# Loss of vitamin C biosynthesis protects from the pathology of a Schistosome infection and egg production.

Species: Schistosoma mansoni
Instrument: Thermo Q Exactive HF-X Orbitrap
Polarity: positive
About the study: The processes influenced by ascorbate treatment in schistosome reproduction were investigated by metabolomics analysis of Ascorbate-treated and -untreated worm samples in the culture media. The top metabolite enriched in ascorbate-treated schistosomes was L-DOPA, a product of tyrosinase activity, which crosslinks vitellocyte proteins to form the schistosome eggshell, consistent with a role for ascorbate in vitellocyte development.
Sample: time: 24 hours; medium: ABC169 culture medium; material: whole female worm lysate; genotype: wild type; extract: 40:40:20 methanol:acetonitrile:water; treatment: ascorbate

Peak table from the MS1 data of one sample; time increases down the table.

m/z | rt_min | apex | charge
799.754 | 12.04 | 9.6e4 | -
221.016 | 12.04 | 9.1e4 | -
147.108 | 12.06 | 1.8e5 | -
279.093 | 12.08 | 8.9e4 | -
502.997 | 12.08 | 7.5e4 | -
191.076 | 12.10 | 6.2e5 | -
225.042 | 12.10 | 1.3e5 | -
157.073 | 12.10 | 9.0e4 | -
363.045 | 12.12 | 1.8e5 | -
199.180 | 12.12 | 1.5e5 | -
359.163 | 12.12 | 1.3e5 | -
431.084 | 12.12 | 1.1e5 | -
373.097 | 12.12 | 1.1e5 | -
213.094 | 12.12 | 7.5e4 | -
207.050 | 12.14 | 2.3e5 | -
148.109 | 12.14 | 1.8e5 | -
413.163 | 12.14 | 1.0e5 | -
101.071 | 12.14 | 7.8e4 | -
358.200 | 12.16 | 7.2e5 | -
169.094 | 12.16 | 2.4e5 | -
880.188 | 12.16 | 1.5e5 | -
156.073 | 12.16 | 1.2e5 | -
423.183 | 12.17 | 1.3e5 | -
360.218 | 12.17 | 9.9e4 | -
370.294 | 12.17 | 9.8e4 | -
82.065 | 12.17 | 9.0e4 | -
247.165 | 12.19 | 1.0e6 | 1
129.102 | 12.19 | 5.2e5 | -
327.079 | 12.19 | 1.9e5 | -
212.090 | 12.19 | 1.9e5 | -
147.117 | 12.19 | 1.8e5 | -
385.028 | 12.19 | 1.8e5 | -
126.102 | 12.19 | 1.8e5 | -
194.084 | 12.19 | 1.5e5 | -
112.075 | 12.19 | 1.4e5 | -
404.175 | 12.19 | 1.2e5 | -
280.983 | 12.19 | 8.1e4 | -
177.102 | 12.21 | 3.5e5 | -
147.146 | 12.21 | 2.9e5 | -
130.114 | 12.21 | 1.2e5 | -
105.042 | 12.21 | 1.1e5 | -
125.107 | 12.21 | 1.1e5 | -
84.095 | 12.21 | 1.1e5 | -
156.113 | 12.21 | 7.9e4 | -
214.090 | 12.23 | 5.3e5 | -
212.152 | 12.23 | 1.2e5 | -
250.050 | 12.25 | 6.3e5 | -
147.080 | 12.25 | 1.8e5 | -
113.107 | 12.25 | 1.4e5 | -
84.064 | 12.25 | 1.3e5 | -
207.017 | 12.25 | 7.7e4 | -
246.181 | 12.27 | 3.8e5 | -
333.168 | 12.27 | 1.2e5 | -
346.331 | 12.29 | 2.4e5 | -
111.091 | 12.29 | 1.4e5 | -
383.217 | 12.29 | 1.2e5 | -
140.002 | 12.29 | 9.6e4 | -
230.139 | 12.31 | 1.3e5 | -
590.425 | 12.31 | 1.2e5 | -
144.065 | 12.31 | 1.0e5 | -
185.050 | 12.31 | 7.5e4 | -
523.997 | 12.31 | 7.3e4 | -
213.159 | 12.33 | 1.0e5 | -
132.065 | 12.37 | 1.0e5 | -
160.075 | 12.39 | 2.3e6 | 1
97.076 | 12.39 | 1.5e5 | -
100.112 | 12.39 | 7.8e4 | -
152.047 | 12.40 | 1.9e5 | -
546.398 | 12.40 | 1.4e5 | -
118.084 | 12.42 | 1.5e5 | -
175.077 | 12.44 | 5.3e5 | -
170.128 | 12.44 | 1.6e5 | -
89.071 | 12.44 | 1.3e5 | -
112.050 | 12.44 | 9.1e4 | -
225.042 | 12.46 | 1.1e5 | -
255.097 | 12.48 | 6.1e5 | -
355.085 | 12.48 | 1.3e5 | -
118.065 | 12.48 | 7.7e4 | -
94.929 | 12.48 | 7.1e4 | -
420.968 | 12.50 | 1.5e5 | -
162.076 | 12.50 | 1.1e5 | -
300.470 | 12.50 | 9.9e4 | -
143.039 | 12.52 | 1.3e5 | -
87.092 | 12.52 | 8.0e4 | -
458.346 | 12.54 | 1.6e5 | -
178.122 | 12.54 | 1.0e5 | -
158.092 | 12.56 | 1.2e6 | -
386.205 | 12.56 | 1.1e6 | 1
225.411 | 12.56 | 1.9e5 | -
70.066 | 12.56 | 1.6e5 | -
253.096 | 12.56 | 7.8e4 | -
130.097 | 12.58 | 1.2e6 | -
176.116 | 12.58 | 8.4e5 | -
213.074 | 12.58 | 1.7e5 | -
114.102 | 12.58 | 1.3e5 | -
221.016 | 12.58 | 1.2e5 | -
105.042 | 12.58 | 1.2e5 | -
197.100 | 12.60 | 7.3e5 | -
219.082 | 12.60 | 3.2e5 | -
175.102 | 12.60 | 1.8e5 | -
235.056 | 12.60 | 1.5e5 | -
200.128 | 12.60 | 7.6e4 | -
95.085 | 12.60 | 6.8e4 | -
175.161 | 12.62 | 7.0e5 | -
429.087 | 12.62 | 5.0e5 | -
175.106 | 12.62 | 2.2e5 | -
383.216 | 12.62 | 1.4e5 | -
185.050 | 12.62 | 1.3e5 | -
70.065 | 12.63 | 3.9e5 | -
172.152 | 12.63 | 1.5e5 | -
117.074 | 12.63 | 1.4e5 | -
280.983 | 12.63 | 1.0e5 | -
239.105 | 12.63 | 7.5e4 | -
175.110 | 12.65 | 2.6e5 | -
175.133 | 12.65 | 2.6e5 | -
96.063 | 12.65 | 2.5e5 | -
175.104 | 12.65 | 2.3e5 | -
98.060 | 12.65 | 1.5e5 | -
174.510 | 12.65 | 1.1e5 | -
110.060 | 12.65 | 1.1e5 | -
333.168 | 12.65 | 1.1e5 | -
194.083 | 12.65 | 7.9e4 | -
279.092 | 12.65 | 7.7e4 | -
430.088 | 12.67 | 1.5e5 | -
369.121 | 12.69 | 1.5e5 | -
175.115 | 12.71 | 8.5e5 | -
175.124 | 12.73 | 8.4e5 | -
175.126 | 12.73 | 4.0e5 | -
281.967 | 12.73 | 1.7e5 | -
224.127 | 12.73 | 1.3e5 | -
252.144 | 12.73 | 1.0e5 | -
169.133 | 12.75 | 2.3e5 | -
372.100 | 12.75 | 1.3e5 | -
89.079 | 12.75 | 1.1e5 | -
431.084 | 12.75 | 9.2e4 | -
428.036 | 12.75 | 8.0e4 | -
150.112 | 12.75 | 6.4e4 | -
129.065 | 12.77 | 1.4e5 | -
113.107 | 12.77 | 1.3e5 | -
125.107 | 12.77 | 1.2e5 | -
118.110 | 12.77 | 1.1e5 | -
213.159 | 12.77 | 1.1e5 | -
172.116 | 12.77 | 1.1e5 | -
207.017 | 12.77 | 8.1e4 | -
94.929 | 12.77 | 7.0e4 | -
414.320 | 12.79 | 1.2e5 | -
120.102 | 12.79 | 1.2e5 | -
203.060 | 12.81 | 2.1e5 | -
186.123 | 12.81 | 2.0e5 | -
403.179 | 12.81 | 7.0e4 | -
194.117 | 12.83 | 3.3e5 | -
113.071 | 12.83 | 2.0e5 | -
370.294 | 12.83 | 9.6e4 | -
346.982 | 12.83 | 8.6e4 | -
508.001 | 12.83 | 8.4e4 | -
359.028 | 12.83 | 7.6e4 | -
388.127 | 12.83 | 5.1e4 | -
128.070 | 12.85 | 6.5e5 | -
100.112 | 12.85 | 1.4e5 | -
194.154 | 12.85 | 1.2e5 | -
162.076 | 12.85 | 1.1e5 | -
130.159 | 12.85 | 8.8e4 | -
112.075 | 12.85 | 7.8e4 | -
284.221 | 12.85 | 5.9e4 | -
212.101 | 12.86 | 1.3e5 | -
155.081 | 12.86 | 7.0e4 | -
93.045 | 12.86 | 6.4e4 | -
83.060 | 12.88 | 2.5e6 | -
146.980 | 12.88 | 1.3e5 | -
124.039 | 12.88 | 1.2e5 | -
100.075 | 12.88 | 1.2e5 | -
194.084 | 12.88 | 6.3e4 | -
111.074 | 12.90 | 9.0e4 | -
331.044 | 12.90 | 6.4e4 | -
114.073 | 12.92 | 7.9e4 | -
152.070 | 12.96 | 8.5e4 | -
145.008 | 12.96 | 7.8e4 | -
175.163 | 12.98 | 1.5e5 | -
115.086 | 12.98 | 1.3e5 | -
239.105 | 12.98 | 1.1e5 | -
156.040 | 12.98 | 5.8e4 | -
373.097 | 13.00 | 1.2e5 | -
118.089 | 13.00 | 1.0e5 | -
433.330 | 13.00 | 4.7e4 | -
212.164 | 13.02 | 8.4e4 | -
193.133 | 13.02 | 7.9e4 | -
420.318 | 13.02 | 4.4e4 | -
95.085 | 13.04 | 8.6e4 | -
148.096 | 13.04 | 6.8e4 | -
158.154 | 13.04 | 6.5e4 | -
230.247 | 13.06 | 6.8e4 | -
151.096 | 13.06 | 5.6e4 | -
88.076 | 13.08 | 2.3e6 | -
74.096 | 13.08 | 1.6e6 | -
132.076 | 13.08 | 7.8e4 | -
167.081 | 13.08 | 7.0e4 | -
154.044 | 13.10 | 6.5e4 | -
214.099 | 13.10 | 6.2e4 | -
190.049 | 13.10 | 5.7e4 | -
189.134 | 13.12 | 2.2e5 | -
